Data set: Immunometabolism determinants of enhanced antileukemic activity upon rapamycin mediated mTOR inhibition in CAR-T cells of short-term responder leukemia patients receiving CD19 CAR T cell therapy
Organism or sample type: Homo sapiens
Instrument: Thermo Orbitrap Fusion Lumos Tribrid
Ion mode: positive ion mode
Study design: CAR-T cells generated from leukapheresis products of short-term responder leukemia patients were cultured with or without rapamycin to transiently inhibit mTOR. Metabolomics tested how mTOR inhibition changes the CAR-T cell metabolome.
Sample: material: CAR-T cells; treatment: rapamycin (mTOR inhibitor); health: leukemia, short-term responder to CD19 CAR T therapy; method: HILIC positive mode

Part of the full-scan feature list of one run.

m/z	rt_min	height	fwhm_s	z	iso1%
578.522	0.97	3.4e5	7	-	-
672.614	0.97	3.1e5	4	-	-
639.339	0.97	2.6e5	3	-	-
438.379	0.97	2.1e5	56	-	-
164.007	0.97	1.9e5	3	-	-
213.113	0.97	1.9e5	52	-	-
519.139	0.98	1.3e6	3	1	43
776.232	0.98	1.0e6	3	1	71
445.120	0.98	1.0e6	5	-	-
355.284	0.98	1.0e6	4	1	22
281.051	0.98	8.6e5	5	-	-
415.037	0.98	7.1e5	4	-	-
628.551	0.98	5.1e5	3	1	54
593.513	0.98	4.1e5	3	-	-
551.503	0.98	4.0e5	3	-	-
662.571	0.98	3.3e5	3	-	-
359.029	0.98	3.2e5	5	-	-
603.535	0.98	2.8e5	7	-	-
686.180	0.98	2.7e5	3	-	-
639.555	0.98	2.3e5	3	-	-
382.044	0.98	2.2e5	3	-	-
157.170	0.98	1.7e5	13	-	-
73.717	0.98	1.4e5	3	-	-
702.213	0.99	1.4e6	3	1	59
299.062	0.99	1.2e6	5	-	-
248.059	0.99	1.1e6	5	-	-
429.089	0.99	9.0e5	5	1	38
698.498	0.99	8.3e5	5	1	60
322.078	0.99	6.9e5	5	1	30
447.117	0.99	4.2e5	4	-	-
614.572	0.99	3.8e5	3	-	-
308.026	0.99	3.7e5	5	-	-
607.391	0.99	3.0e5	3	-	-
772.665	0.99	2.6e5	3	-	-
179.118	0.99	2.4e5	47	-	-
688.574	0.99	2.3e5	6	-	-
72.815	1.00	8.6e5	5	-	-
339.289	1.00	7.2e5	6	1	26
70.924	1.00	7.0e5	4	-	-
577.519	1.00	6.1e5	7	-	-
72.816	1.00	4.2e5	4	-	-
337.024	1.00	3.8e5	2	-	-
718.338	1.00	3.4e5	3	-	-
539.256	1.00	2.7e5	4	-	-
300.062	1.00	2.4e5	4	-	-
71.034	1.00	2.4e5	4	-	-
301.059	1.00	2.1e5	5	-	-
373.080	1.00	2.1e5	5	-	-
462.146	1.00	1.9e5	3	-	-
344.228	1.00	1.5e5	57	-	-
653.572	1.01	1.3e6	5	1	43
72.705	1.01	1.2e6	5	-	-
297.083	1.01	1.1e6	5	-	-
605.550	1.01	1.0e6	6	1	41
696.361	1.01	9.9e5	6	-	-
393.086	1.01	7.6e5	7	-	-
446.121	1.01	5.2e5	5	-	-
682.363	1.01	4.8e5	5	-	-
391.284	1.01	4.6e5	4	-	-
159.325	1.01	3.4e5	5	-	-
163.582	1.01	2.7e5	5	-	-
710.395	1.01	2.6e5	3	-	-
159.329	1.01	2.6e5	4	-	-
416.037	1.01	1.7e5	4	-	-
548.301	1.02	9.5e5	4	1	40
149.023	1.02	3.9e5	5	-	-
224.063	1.02	2.0e5	2	-	-
688.608	1.03	1.3e6	6	1	47
263.128	1.03	5.1e5	4	-	-
659.287	1.03	4.7e5	7	-	-
463.130	1.03	4.5e5	4	-	-
680.322	1.03	2.2e5	4	-	-
147.984	1.04	1.2e6	11	-	-
415.342	1.04	1.1e6	5	-	-
579.167	1.04	4.8e5	3	-	-
268.923	1.04	4.2e5	5	-	-
144.989	1.04	3.6e5	4	-	-
718.645	1.04	3.6e5	5	-	-
387.311	1.04	3.5e5	5	-	-
331.146	1.04	2.9e5	2	-	-
233.915	1.04	2.4e5	5	-	-
399.251	1.05	1.4e6	4	1	24
674.462	1.05	1.3e6	3	1	53
653.300	1.05	6.4e5	4	-	-
850.784	1.05	6.0e5	4	1	75
267.172	1.05	5.3e5	3	-	-
267.123	1.05	5.0e5	4	-	-
385.347	1.05	4.2e5	4	-	-
596.193	1.05	3.6e5	3	-	-
163.075	1.05	3.1e5	3	-	-
297.243	1.05	2.9e5	4	-	-
469.118	1.05	2.9e5	3	-	-
75.929	1.05	2.1e5	3	-	-
210.009	1.05	2.0e5	2	-	-
495.405	1.05	2.0e5	6	-	-
321.242	1.06	1.3e6	4	-	-
399.193	1.06	1.2e6	4	1	25
876.799	1.06	1.2e6	10	1	57
622.613	1.06	1.1e6	3	1	47
741.400	1.06	1.1e6	4	1	42
670.327	1.06	7.8e5	4	-	-
628.603	1.06	6.9e5	3	-	-
627.284	1.06	6.3e5	3	-	-
646.613	1.06	5.8e5	3	-	-
303.232	1.06	5.8e5	2	-	-
323.185	1.06	5.8e5	4	-	-
395.243	1.06	5.5e5	2	-	-
690.308	1.06	4.9e5	2	-	-
729.389	1.06	4.3e5	2	-	-
310.201	1.06	3.8e5	68	-	-
576.572	1.06	3.8e5	2	-	-
255.196	1.06	3.7e5	3	-	-
413.196	1.06	3.5e5	4	-	-
689.426	1.06	3.5e5	3	-	-
75.927	1.06	3.3e5	5	-	-
266.925	1.06	3.1e5	6	-	-
147.117	1.06	3.1e5	8	-	-
271.014	1.06	3.1e5	4	-	-
311.185	1.06	2.9e5	2	-	-
289.257	1.06	2.9e5	9	-	-
330.264	1.06	2.4e5	5	-	-
137.096	1.06	1.9e5	6	-	-
548.540	1.07	1.1e6	3	1	53
566.550	1.07	8.6e5	2	-	-
398.342	1.07	7.0e5	3	-	-
602.587	1.07	5.0e5	3	-	-
319.230	1.07	4.9e5	3	-	-
179.035	1.07	4.8e5	4	-	-
237.185	1.07	4.6e5	4	-	-
449.149	1.07	4.5e5	3	-	-
405.159	1.07	4.1e5	4	-	-
340.358	1.07	3.8e5	3	-	-
486.452	1.07	3.5e5	5	-	-
195.138	1.07	2.9e5	7	-	-
223.169	1.07	2.8e5	5	-	-
671.414	1.07	2.7e5	3	-	-
98.984	1.07	2.2e5	5	-	-
163.148	1.08	1.2e6	3	-	-
337.201	1.08	1.1e6	4	1	22
284.295	1.08	1.0e6	4	-	-
133.101	1.08	9.9e5	5	-	-
211.169	1.08	8.4e5	3	-	-
227.164	1.08	8.2e5	3	-	-
376.260	1.08	7.3e5	2	-	-
181.159	1.08	7.1e5	3	-	-
518.493	1.08	6.3e5	4	-	-
254.212	1.08	6.0e5	2	-	-
543.343	1.08	6.0e5	2	-	-
149.133	1.08	5.4e5	2	-	-
193.159	1.08	5.4e5	4	-	-
175.148	1.08	5.0e5	3	-	-
121.101	1.08	4.5e5	4	-	-
282.279	1.08	4.5e5	3	-	-
321.315	1.08	4.4e5	3	-	-
111.080	1.08	4.0e5	10	-	-
131.085	1.08	3.7e5	6	-	-
245.175	1.08	3.7e5	3	-	-
128.107	1.08	3.5e5	4	-	-
722.446	1.08	3.3e5	3	-	-
93.070	1.08	2.9e5	3	-	-
210.185	1.08	2.1e5	3	-	-
87.044	1.08	1.9e5	6	-	-
241.144	1.08	1.6e5	5	-	-
642.603	1.09	1.0e6	5	-	-
415.378	1.09	7.1e5	4	-	-
529.277	1.09	7.1e5	6	-	-
397.367	1.09	6.8e5	3	-	-
149.096	1.09	5.5e5	4	-	-
97.065	1.09	4.8e5	9	-	-
368.316	1.09	4.4e5	8	-	-
158.154	1.09	3.9e5	6	-	-
536.504	1.09	3.6e5	3	-	-
189.112	1.09	3.5e5	3	-	-
297.279	1.09	3.3e5	4	-	-
206.191	1.09	1.5e5	4	-	-
81.070	1.10	1.3e6	6	-	-
387.347	1.10	1.0e6	3	-	-
369.336	1.10	9.1e5	3	-	-
123.117	1.10	7.8e5	5	-	-
404.373	1.10	7.1e5	3	-	-
471.367	1.10	5.1e5	3	-	-
492.477	1.10	4.6e5	3	-	-
192.138	1.10	4.1e5	6	-	-
371.315	1.10	4.0e5	5	-	-
171.102	1.10	3.1e5	3	-	-
452.394	1.10	2.7e5	4	-	-
165.164	1.10	2.3e5	3	-	-
136.112	1.10	1.7e5	20	-	-
164.007	1.10	1.6e5	6	-	-
411.347	1.11	1.1e6	4	-	-
438.379	1.11	4.2e5	9	-	-
429.357	1.11	3.0e5	2	-	-
400.306	1.11	2.9e5	4	-	-
80.049	1.12	1.0e6	7	-	-
397.331	1.12	9.1e5	5	-	-
159.080	1.12	7.7e5	4	-	-
97.101	1.12	7.3e5	3	-	-
229.144	1.12	7.2e5	4	-	-
256.264	1.12	6.9e5	6	-	-
137.133	1.12	5.9e5	5	-	-
79.042	1.12	5.4e5	9	-	-
111.117	1.12	3.9e5	4	-	-
326.305	1.12	3.9e5	3	-	-
385.177	1.12	3.5e5	5	-	-
335.295	1.12	3.4e5	6	-	-
424.364	1.12	3.3e5	5	-	-
239.237	1.12	3.2e5	2	-	-
151.148	1.12	3.0e5	3	-	-
85.326	1.12	2.4e5	2	-	-
402.358	1.12	2.4e5	5	-	-
418.353	1.13	7.4e5	4	-	-
401.326	1.13	6.7e5	4	-	-
444.332	1.13	4.2e5	3	-	-
468.332	1.13	4.0e5	4	-	-
496.421	1.13	3.5e5	4	-	-
327.290	1.13	2.9e5	5	-	-
263.237	1.14	1.3e6	4	-	-
506.405	1.14	1.2e6	5	1	29
482.405	1.14	9.7e5	3	-	-
99.055	1.14	8.2e5	2	-	-
523.222	1.14	5.7e5	5	-	-
611.156	1.14	5.3e5	3	-	-
468.280	1.14	3.9e5	3	-	-
88.820	1.14	3.1e5	2	-	-
319.300	1.14	2.8e5	5	-	-
472.399	1.14	2.3e5	3	-	-
245.226	1.15	7.8e5	4	-	-
341.269	1.15	7.5e5	4	-	-
509.280	1.15	7.1e5	6	-	-
396.332	1.15	5.5e5	2	-	-
371.279	1.15	5.5e5	5	-	-
106.065	1.15	5.5e5	5	-	-
500.243	1.15	5.1e5	4	-	-
326.196	1.15	2.8e5	3	-	-
353.268	1.16	1.1e6	4	-	-
526.432	1.16	1.0e6	3	1	30
431.351	1.16	7.0e5	2	-	-
345.263	1.16	6.5e5	2	-	-
385.332	1.16	5.5e5	2	-	-
417.203	1.16	5.1e5	3	-	-
103.802	1.16	4.4e5	3	-	-
117.070	1.16	4.4e5	5	-	-
144.989	1.16	3.7e5	4	-	-
247.094	1.16	3.6e5	8	-	-
558.421	1.16	3.6e5	2	-	-
126.111	1.16	2.7e5	68	-	-
460.269	1.17	1.4e6	2	-	-
133.065	1.17	1.4e6	3	-	-
528.275	1.17	1.3e6	6	-	-
103.075	1.17	1.2e6	3	-	-
295.227	1.17	6.6e5	2	-	-
104.062	1.17	5.6e5	4	-	-
245.136	1.17	5.4e5	2	-	-
540.447	1.17	5.0e5	2	-	-
313.237	1.17	4.8e5	3	-	-
448.233	1.17	3.8e5	2	-	-
115.054	1.17	3.2e5	6	-	-
103.131	1.18	1.1e6	4	-	-
431.206	1.18	1.0e6	4	-	-
207.159	1.18	7.4e5	2	-	-
453.168	1.18	7.4e5	2	-	-
103.054	1.18	6.9e5	4	-	-
279.123	1.18	5.5e5	4	-	-
500.379	1.18	5.4e5	2	-	-
171.149	1.18	5.2e5	6	-	-
440.358	1.18	4.7e5	2	-	-
366.300	1.18	2.1e5	3	-	-
294.207	1.19	5.7e5	4	-	-
108.081	1.19	4.0e5	7	-	-
433.352	1.19	1.2e6	2	-	-
830.569	1.19	1.1e6	2	-	-
820.620	1.19	9.1e5	3	-	-
860.614	1.19	9.1e5	2	1	64
842.662	1.19	8.7e5	3	-	-
858.599	1.19	8.3e5	3	-	-
385.274	1.19	8.0e5	3	-	-
251.185	1.19	7.7e5	3	-	-
522.597	1.19	7.4e5	2	-	-
862.629	1.19	7.1e5	3	-	-
824.613	1.19	6.8e5	3	-	-
822.598	1.19	6.8e5	4	-	-
87.401	1.19	6.7e5	3	-	-
824.652	1.19	6.2e5	3	-	-
178.288	1.21	1.4e6	4	-	-
690.543	1.21	1.3e6	4	1	41
716.559	1.21	1.2e6	3	1	55
730.538	1.21	1.2e6	3	-	-
84.621	1.21	1.0e6	3	-	-
700.571	1.21	9.9e5	2	-	-
84.511	1.21	9.9e5	3	-	-
87.400	1.21	9.8e5	3	-	-
605.550	1.21	9.2e5	5	-	-
360.362	1.21	9.2e5	5	-	-
756.553	1.21	8.7e5	4	-	-
822.636	1.21	8.4e5	3	-	-
361.274	1.21	6.9e5	4	-	-
774.543	1.21	6.8e5	3	1	73
98.984	1.21	6.8e5	5	-	-
856.584	1.21	6.5e5	3	-	-
87.511	1.21	5.7e5	3	-	-
200.997	1.21	5.1e5	4	-	-
81.619	1.21	5.1e5	3	-	-
368.425	1.21	1.2e6	4	-	-
730.574	1.21	9.7e5	3	1	52
740.522	1.21	8.7e5	3	-	-
790.537	1.21	8.5e5	4	1	63
704.557	1.21	8.1e5	3	-	-
627.534	1.21	7.8e5	2	-	-
603.535	1.21	7.3e5	3	-	-
682.561	1.21	6.4e5	2	-	-
583.508	1.21	5.9e5	3	-	-
716.523	1.21	4.7e5	3	-	-
704.522	1.22	7.6e5	4	-	-
664.528	1.22	5.4e5	3	-	-
728.558	1.22	5.2e5	5	-	-
690.508	1.22	3.2e5	3	-	-
209.138	1.23	1.1e6	10	-	-
818.639	1.23	7.8e5	4	1	60
312.363	1.23	5.9e5	5	-	-
356.352	1.24	8.9e5	4	-	-
700.527	1.24	2.1e5	5	-	-
304.300	1.25	7.0e5	5	-	-
242.284	1.25	6.8e5	5	-	-
284.331	1.25	5.6e5	5	-	-
218.212	1.25	2.6e5	6	-	-
353.146	1.25	1.5e5	6	-	-
290.269	1.26	9.4e5	5	-	-
157.170	1.26	4.6e5	8	-	-
446.250	1.26	3.7e5	3	-	-
272.259	1.26	2.3e5	5	-	-
274.274	1.27	7.0e5	7	-	-
476.306	1.27	3.3e5	7	-	-
409.175	1.27	2.3e5	3	-	-
181.170	1.27	2.0e5	10	-	-
165.051	1.27	1.5e5	4	-	-
225.135	1.27	1.3e5	7	-	-
815.697	1.28	1.3e6	6	1	43
731.606	1.28	7.4e5	5	-	-
277.191	1.28	5.5e5	8	-	-
811.669	1.28	5.3e5	6	1	54
474.268	1.28	5.2e5	4	-	-
239.079	1.28	3.8e5	5	-	-
78.175	1.28	3.2e5	5	-	-
356.288	1.28	2.2e5	6	-	-
785.653	1.28	2.2e5	6	-	-
127.087	1.28	1.8e5	4	-	-
78.176	1.28	1.7e5	5	-	-
195.186	1.28	1.6e5	5	-	-
460.312	1.28	1.5e5	6	-	-
139.123	1.29	1.4e6	7	1	11
156.113	1.29	7.9e5	13	-	-
254.248	1.29	7.4e5	4	-	-
179.035	1.29	6.6e5	7	-	-
230.248	1.29	5.2e5	5	-	-
118.123	1.29	4.9e5	10	-	-
695.358	1.29	4.7e5	5	1	52
196.144	1.29	3.9e5	11	-	-
162.009	1.29	3.7e5	9	-	-
358.368	1.29	3.3e5	3	-	-
717.591	1.29	2.9e5	5	-	-
655.335	1.29	2.9e5	9	-	-
86.096	1.29	2.4e5	8	-	-
293.223	1.29	2.3e5	5	-	-
258.279	1.29	2.2e5	4	-	-
109.076	1.29	2.1e5	11	-	-
262.238	1.29	1.9e5	5	-	-
152.047	1.29	1.9e5	7	-	-
178.123	1.29	1.8e5	9	-	-
369.348	1.29	1.6e5	5	-	-
799.669	1.29	1.5e5	4	-	-
402.270	1.29	1.2e5	5	-	-
316.321	1.30	1.3e6	5	1	25
701.559	1.30	9.5e5	5	-	-
689.559	1.30	5.1e5	5	-	-
213.113	1.30	2.9e5	7	-	-
729.591	1.30	2.1e5	3	-	-
240.232	1.30	2.1e5	3	-	-
179.118	1.30	2.1e5	8	-	-
199.180	1.30	1.8e5	7	-	-
210.160	1.30	1.7e5	6	-	-
163.133	1.30	1.6e5	6	-	-
126.136	1.30	1.4e5	9	-	-
240.152	1.30	1.2e5	18	-	-
675.543	1.31	8.0e5	4	1	45
787.668	1.31	5.9e5	5	1	37
200.237	1.31	5.8e5	9	1	16
214.253	1.31	5.4e5	6	-	-
165.112	1.31	5.1e5	11	-	-
344.228	1.31	4.8e5	13	-	-
111.092	1.31	3.6e5	14	-	-
339.185	1.31	3.5e5	3	-	-
638.309	1.31	3.4e5	6	-	-
268.923	1.31	2.5e5	15	-	-
153.139	1.31	2.0e5	7	-	-
428.373	1.31	1.6e5	4	-	-
253.191	1.31	1.5e5	5	-	-
741.526	1.31	1.4e5	3	-	-
193.143	1.31	1.3e5	5	-	-
157.974	1.31	1.2e5	11	-	-
139.988	1.31	1.2e5	5	-	-
